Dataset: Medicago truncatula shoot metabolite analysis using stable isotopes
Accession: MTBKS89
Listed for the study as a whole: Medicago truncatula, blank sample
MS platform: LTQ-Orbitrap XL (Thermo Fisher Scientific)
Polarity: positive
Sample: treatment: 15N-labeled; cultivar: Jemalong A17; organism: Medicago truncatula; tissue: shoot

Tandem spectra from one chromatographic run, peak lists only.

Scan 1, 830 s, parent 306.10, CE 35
strong (>30%): 144.08 145.05 261.17
medium (5-30%): 164.11 278.77 289.11
weak (<5%): 127.07 250.30 257.27 263.24 265.46 266.24 272.89 277.29 290.08 291.14 297.60 298.31

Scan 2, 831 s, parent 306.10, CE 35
strong (>30%): 144.07
medium (5-30%): 145.05 261.09
weak (<5%): 126.03 258.93 260.42 278.92 287.20 288.15 289.14

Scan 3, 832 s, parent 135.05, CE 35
strong (>30%): 89.00
medium (5-30%): 88.12 106.97 117.05
weak (<5%): 93.01 114.35 123.26

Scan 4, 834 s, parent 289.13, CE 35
strong (>30%): 157.05 167.10 270.37 271.29
medium (5-30%): 127.06 155.54 171.23 185.14 203.16 229.06 231.21 243.19 253.07 256.85 259.29 265.90 274.38 279.97

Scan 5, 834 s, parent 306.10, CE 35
strong (>30%): 144.05
weak (<5%): 126.11 287.60 288.29 296.97 299.93

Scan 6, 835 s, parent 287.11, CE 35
strong (>30%): 155.04 255.33 269.23 277.57
medium (5-30%): 125.04 185.08 213.33 225.23 234.30 241.18 242.12 244.26 256.75 257.80 258.97 270.34 271.27 278.35

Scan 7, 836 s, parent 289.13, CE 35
strong (>30%): 157.14 270.29 271.26
medium (5-30%): 167.14 171.26 280.06
weak (<5%): 126.96 156.17 185.10 203.24 229.14 243.15 245.07 257.42 261.11 272.34 273.65 275.44

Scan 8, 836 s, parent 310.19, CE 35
strong (>30%): 178.01 264.26 282.11 292.15 301.01
medium (5-30%): 102.98 114.05 220.15 242.11 247.00 250.42 259.30 265.24 268.33 291.36 293.06 294.37 295.28

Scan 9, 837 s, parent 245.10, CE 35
strong (>30%): 214.43 227.21
medium (5-30%): 175.35 185.17 189.15 193.43 194.20 199.16 202.73 212.92 216.16 217.16 226.42 228.28 230.18 231.27
weak (<5%): 119.98 183.07

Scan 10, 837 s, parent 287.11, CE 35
strong (>30%): 155.14 185.15 203.10 243.04 269.10
medium (5-30%): 125.09 225.65 226.96 234.55 240.82 241.73 255.15 257.15 258.44 270.31 272.26 273.34 278.37

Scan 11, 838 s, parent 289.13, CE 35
strong (>30%): 156.02 157.05 270.34
medium (5-30%): 167.17 171.21 271.26
weak (<5%): 158.13 185.19 229.02 242.71 244.37 245.16 248.28 259.11 261.28 272.34 273.17 274.25

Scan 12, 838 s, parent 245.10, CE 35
strong (>30%): 214.62 217.12 227.19
medium (5-30%): 113.03 166.98 169.00 172.84 185.12 193.77 199.04 203.16 209.04 215.28 223.46 224.34 228.15 233.62 235.97

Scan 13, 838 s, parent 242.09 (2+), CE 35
strong (>30%): 191.11 212.07
medium (5-30%): 203.11
weak (<5%): 161.11 167.12 173.15 176.12 182.11 194.04 220.54 221.16 233.16

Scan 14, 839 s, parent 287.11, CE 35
strong (>30%): 155.13
medium (5-30%): 125.06 185.08 197.23 203.10 225.15 227.23 231.04 241.12 242.22 255.26 257.37 259.15 269.24 272.41 277.91
weak (<5%): 243.20 268.43

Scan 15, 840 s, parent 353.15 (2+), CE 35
strong (>30%): 242.29
weak (<5%): 212.14

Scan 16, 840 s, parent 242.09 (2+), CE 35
strong (>30%): 191.11 212.13
medium (5-30%): 203.13 221.01
weak (<5%): 161.11 167.19 173.14 176.14 182.06 194.10 233.26

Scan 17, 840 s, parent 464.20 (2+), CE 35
strong (>30%): 353.05
medium (5-30%): 242.19
weak (<5%): 171.12

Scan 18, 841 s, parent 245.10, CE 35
strong (>30%): 213.88 227.18 228.24
medium (5-30%): 169.14 178.13 185.16 186.25 193.06 198.20 199.13 203.05 205.12 214.75 216.15 217.29 222.16 226.34 234.67

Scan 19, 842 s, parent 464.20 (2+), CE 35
strong (>30%): 352.97
medium (5-30%): 242.19
weak (<5%): 171.18

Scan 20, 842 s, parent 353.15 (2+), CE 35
strong (>30%): 242.32
weak (<5%): 212.13

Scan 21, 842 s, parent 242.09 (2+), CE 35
strong (>30%): 191.12 212.10
medium (5-30%): 203.12
weak (<5%): 161.19 167.17 172.98 176.10 182.01 220.49 221.16 233.25 321.12

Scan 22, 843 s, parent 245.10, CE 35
strong (>30%): 193.26 214.03 227.18
medium (5-30%): 185.20 186.09 192.55 198.09 199.18 200.14 202.97 204.94 212.71 214.68 216.25 223.20 226.21 228.21 236.47

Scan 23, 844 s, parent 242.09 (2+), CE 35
strong (>30%): 191.13 212.08
medium (5-30%): 203.12 221.00
weak (<5%): 161.09 167.11 169.99 173.13 176.13 182.04 194.14 232.95 321.01

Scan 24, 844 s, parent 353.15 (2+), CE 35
strong (>30%): 242.33
weak (<5%): 212.15 311.26 329.12

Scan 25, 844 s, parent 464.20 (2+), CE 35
strong (>30%): 353.08
medium (5-30%): 171.22 242.22
weak (<5%): 334.18 428.66 446.22 454.87

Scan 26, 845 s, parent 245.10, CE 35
strong (>30%): 199.10 214.01 226.19 227.11 228.30
medium (5-30%): 185.19 198.02 200.16 201.13 202.22 203.05 203.94 205.08 214.94 216.07 222.07 223.93 237.08

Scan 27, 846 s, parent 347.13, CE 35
strong (>30%): 185.13
medium (5-30%): 184.11

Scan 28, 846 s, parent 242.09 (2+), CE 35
strong (>30%): 191.16 212.11
medium (5-30%): 203.11 221.13
weak (<5%): 161.13 167.06 173.15 176.15 182.00 194.02 196.20 218.87 223.99 225.01 232.51 233.19

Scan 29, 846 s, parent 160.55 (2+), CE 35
strong (>30%): 115.99 133.13 139.59 142.05 143.02 148.41
medium (5-30%): 98.03 99.01 100.08 114.10 114.97 117.01 118.07 119.07 130.32 132.10 144.04 151.22

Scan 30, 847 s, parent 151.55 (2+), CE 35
strong (>30%): 130.60 139.41
medium (5-30%): 110.11 133.10 140.09 160.27 218.99
weak (<5%): 89.03 105.15 109.06 112.60 119.05 121.51 123.06 134.08 142.47 148.86 193.83

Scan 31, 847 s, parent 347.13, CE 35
strong (>30%): 184.19 185.10
weak (<5%): 183.32 186.12

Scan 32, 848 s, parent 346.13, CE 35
strong (>30%): 184.06
medium (5-30%): 183.10

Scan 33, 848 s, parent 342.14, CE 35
strong (>30%): 180.18

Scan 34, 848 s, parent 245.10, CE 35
strong (>30%): 227.11 228.17
medium (5-30%): 147.05 183.15 185.23 199.12 200.34 201.29 202.33 203.19 213.16 217.25 222.10 224.26 231.40 235.44 236.25 244.77

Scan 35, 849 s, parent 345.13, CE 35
strong (>30%): 183.12
medium (5-30%): 182.26
weak (<5%): 181.25 327.12

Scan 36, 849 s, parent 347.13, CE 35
strong (>30%): 184.10 185.08
medium (5-30%): 186.10
weak (<5%): 183.06 329.26

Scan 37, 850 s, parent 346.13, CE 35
strong (>30%): 184.10
medium (5-30%): 183.37
weak (<5%): 182.31 328.21

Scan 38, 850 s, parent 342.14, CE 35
strong (>30%): 180.14
weak (<5%): 135.03 203.14 297.18 307.14 324.18 324.99

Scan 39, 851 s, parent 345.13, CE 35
strong (>30%): 183.20
medium (5-30%): 182.33 327.13
weak (<5%): 225.11 285.06 299.25 301.26 326.43 336.42

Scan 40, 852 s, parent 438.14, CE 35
strong (>30%): 306.19
medium (5-30%): 144.06
weak (<5%): 392.13

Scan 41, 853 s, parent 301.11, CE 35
strong (>30%): 139.05 247.09 283.07
medium (5-30%): 121.00 163.17 169.16 181.09 205.10 265.08
weak (<5%): 95.04 122.05 138.16 145.09 255.24 273.02 284.07 285.11 292.18

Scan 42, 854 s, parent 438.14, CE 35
strong (>30%): 306.13
medium (5-30%): 144.08

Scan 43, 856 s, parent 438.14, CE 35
strong (>30%): 306.13
medium (5-30%): 144.06
weak (<5%): 392.14

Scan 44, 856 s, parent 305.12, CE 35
strong (>30%): 143.03 287.17
medium (5-30%): 173.13 183.16 185.09 245.15 255.32 259.13 261.28 263.80 275.24 277.19 288.19 289.28 295.89
weak (<5%): 125.08 142.33 215.22

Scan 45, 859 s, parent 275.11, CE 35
strong (>30%): 257.05
medium (5-30%): 185.17 196.31 197.27 203.18 211.28 229.26 231.20 234.02 242.98 245.28 246.51 247.35 258.18 259.19 260.17 261.22 265.87

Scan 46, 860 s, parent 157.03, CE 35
strong (>30%): 139.02
medium (5-30%): 111.07 112.88 129.06 136.28 140.04 157.04
weak (<5%): 70.89 89.06 95.00 97.05 115.03 116.03 121.16 133.61 144.80 145.45 147.69

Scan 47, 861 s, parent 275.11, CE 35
strong (>30%): 257.09
medium (5-30%): 175.22 185.22 196.25 197.26 201.22 215.19 229.10 231.14 234.15 243.17 246.30 247.20 259.29 260.21 261.22 266.05 275.19

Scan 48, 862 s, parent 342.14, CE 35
strong (>30%): 324.96
medium (5-30%): 180.16 307.05 324.32
weak (<5%): 112.98 185.25 203.07 229.30 279.24 289.27 296.09 297.12 298.30 305.32 306.22 323.47 333.00

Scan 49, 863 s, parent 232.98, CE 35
strong (>30%): 191.94 209.87
medium (5-30%): 187.13 194.97 212.23 215.05 217.99 220.84
weak (<5%): 135.15 152.98 171.23 173.17 174.23 177.04 186.23 188.95 216.19 223.61

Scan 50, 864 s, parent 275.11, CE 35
strong (>30%): 257.16
medium (5-30%): 185.09 196.12 197.22 201.15 215.08 229.04 231.12 233.37 234.04 246.48 247.22 248.18 256.50 258.27 260.13 261.23 265.98

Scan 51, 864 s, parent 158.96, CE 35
strong (>30%): 96.87 98.93 141.02
medium (5-30%): 90.95 112.95 114.98 117.04 117.97 128.90 131.12 138.01 142.12 147.14 149.99
weak (<5%): 106.82 138.69 140.10 146.48

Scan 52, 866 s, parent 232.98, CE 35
strong (>30%): 191.88 209.85
medium (5-30%): 135.10 174.26 187.13 215.10 218.02 220.85
weak (<5%): 153.03 173.20 177.05 186.24 189.17 194.98 205.09 212.08 214.21 216.08

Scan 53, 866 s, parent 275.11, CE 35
strong (>30%): 230.87 257.08
medium (5-30%): 131.05 145.10 157.05 185.09 196.21 197.19 215.05 229.07 234.08 239.24 245.14 247.12 258.21 259.23 260.47 266.04

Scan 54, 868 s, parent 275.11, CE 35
strong (>30%): 196.26 231.03 257.09
medium (5-30%): 131.13 145.10 157.05 185.11 186.80 197.34 202.90 213.31 229.24 243.10 245.31 247.10 258.21 259.23 265.87

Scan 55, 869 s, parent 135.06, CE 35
strong (>30%): 88.94
medium (5-30%): 107.09 116.98
weak (<5%): 87.94 93.11 113.92 114.61 120.63

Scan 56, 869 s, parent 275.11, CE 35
strong (>30%): 144.98 196.24 231.04 256.09 257.13 258.10
medium (5-30%): 131.13 157.04 187.06 229.22 230.27 232.09 233.09 244.20 248.43 259.20 261.33 266.04

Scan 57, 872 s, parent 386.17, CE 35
strong (>30%): 368.95
medium (5-30%): 351.08
weak (<5%): 341.16 350.43 367.23

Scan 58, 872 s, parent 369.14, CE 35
strong (>30%): 351.04
medium (5-30%): 289.17 307.09 333.16
weak (<5%): 163.00 207.21 288.56 306.48 323.22 325.37 327.30 360.05

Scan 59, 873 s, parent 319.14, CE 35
strong (>30%): 157.17 197.04 301.10
medium (5-30%): 117.11 184.94 199.07 201.01 203.01 229.08 272.95 275.17 287.11 309.63 310.56
weak (<5%): 276.25 277.17 289.06 302.35

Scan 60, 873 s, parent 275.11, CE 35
strong (>30%): 230.91 257.04
medium (5-30%): 131.03 145.05 157.08 186.72 189.02 196.18 197.23 214.99 217.22 229.06 246.87 254.31 258.13 259.36 260.34 265.91
